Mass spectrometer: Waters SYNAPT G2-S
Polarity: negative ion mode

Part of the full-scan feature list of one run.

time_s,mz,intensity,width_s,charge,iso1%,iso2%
376,339.007,1.8e3,6,-,-,-
376,91.055,1.6e3,5,-,-,-
376,399.052,1.6e3,6,-,-,-
376,135.045,1.5e3,8,-,-,-
376,406.994,1.1e3,5,-,-,-
376,287.039,8.4e2,5,-,-,-
376,332.990,7.4e2,5,-,-,-
376,297.116,7.1e2,10,-,-,-
376,159.043,6.7e2,5,-,-,-
376,470.265,5.3e2,7,-,-,-
377,541.334,1.1e3,4,-,-,-
377,389.163,7.0e2,8,1,38,-
377,169.087,6.0e2,5,-,-,-
377,420.123,4.7e2,4,-,-,-
377,612.249,4.6e2,11,-,-,-
378,125.097,3.4e3,5,-,-,-
378,544.294,2.6e3,5,1,28,-
378,345.054,2.2e3,4,-,-,-
378,413.041,1.5e3,4,-,-,-
378,367.048,9.1e2,8,-,-,-
378,351.085,7.6e2,5,-,-,-
378,419.166,7.1e2,4,-,-,-
378,545.274,5.0e2,9,-,-,-
379,354.137,3.4e3,4,-,-,-
379,443.218,2.5e3,5,1,36,-
379,345.228,2.1e3,5,-,-,-
379,622.250,8.1e2,6,-,-,-
379,239.091,7.7e2,4,-,-,-
379,528.263,7.4e2,10,-,-,-
379,422.124,6.6e2,4,-,-,-
380,171.103,1.1e3,5,-,-,-
380,351.180,9.4e2,9,-,-,-
380,423.274,7.4e2,13,-,-,-
380,452.149,6.9e2,4,-,-,-
380,145.087,4.6e2,10,-,-,-
382,353.033,3.7e3,7,-,-,-
382,267.121,1.7e3,5,-,-,-
382,660.340,1.7e3,4,1,43,-
382,804.396,8.3e2,3,-,-,-
382,138.020,7.9e2,5,-,-,-
382,242.044,7.7e2,4,-,-,-
382,249.111,6.9e2,4,-,-,-
382,403.095,6.6e2,4,-,-,-
382,375.015,5.7e2,5,-,-,-
383,719.248,3.1e3,9,1,41,-
383,350.107,1.8e3,4,-,-,-
383,1120.544,1.7e3,7,-,-,-
383,436.223,1.4e3,7,-,-,-
383,351.218,1.2e3,4,-,-,-
383,515.231,1.0e3,7,-,-,-
383,732.375,6.3e2,3,-,-,-
383,419.203,5.0e2,5,-,-,-
383,604.254,4.4e2,17,-,-,-
383,505.314,4.2e2,7,-,-,-
384,530.278,2.1e3,6,-,-,-
384,356.153,1.9e3,5,-,-,-
384,299.056,1.3e3,4,-,-,-
384,369.191,6.8e2,5,-,-,-
384,333.134,5.3e2,35,-,-,-
384,515.390,5.1e2,8,-,-,-
384,515.183,5.0e2,6,-,-,-
384,473.147,4.9e2,4,-,-,-
384,379.212,4.8e2,9,-,-,-
384,916.187,4.5e2,7,-,-,-
384,599.264,4.5e2,17,-,-,-
384,517.212,4.4e2,9,-,-,-
385,510.252,4.2e3,5,1,27,-
385,273.077,3.9e3,5,-,-,-
385,484.273,3.2e3,7,-,-,-
385,503.300,2.3e3,5,1,36,-
385,219.060,1.9e3,4,-,-,-
385,409.186,1.5e3,6,1,35,-
385,449.216,1.3e3,5,-,-,-
385,571.287,1.3e3,5,-,-,-
385,634.316,1.2e3,7,-,-,-
385,578.236,9.5e2,31,-,-,-
385,173.118,9.2e2,5,-,-,-
385,515.210,8.5e2,6,-,-,-
385,539.322,5.6e2,22,-,-,-
385,679.295,5.3e2,10,-,-,-
385,241.106,4.4e2,7,-,-,-
385,682.358,4.3e2,6,-,-,-
386,572.241,3.8e3,9,1,28,44
386,644.240,3.1e3,9,1,34,-
386,854.218,2.4e3,8,1,36,-
386,598.238,2.2e3,8,1,28,15
386,712.227,2.2e3,8,1,43,-
386,515.317,2.0e3,4,-,-,-
386,536.264,1.6e3,8,-,-,-
386,542.277,1.5e3,7,-,-,-
386,780.214,1.5e3,9,1,41,-
386,1187.527,1.4e3,7,1,66,-
386,315.051,1.2e3,6,-,-,-
386,614.207,9.7e2,8,-,-,-
386,640.228,9.3e2,7,-,-,-
386,515.251,8.7e2,9,-,-,-
386,515.347,8.5e2,8,-,-,-
386,734.214,8.0e2,7,1,40,-
386,621.264,6.8e2,5,1,56,-
386,243.124,5.9e2,11,-,-,-
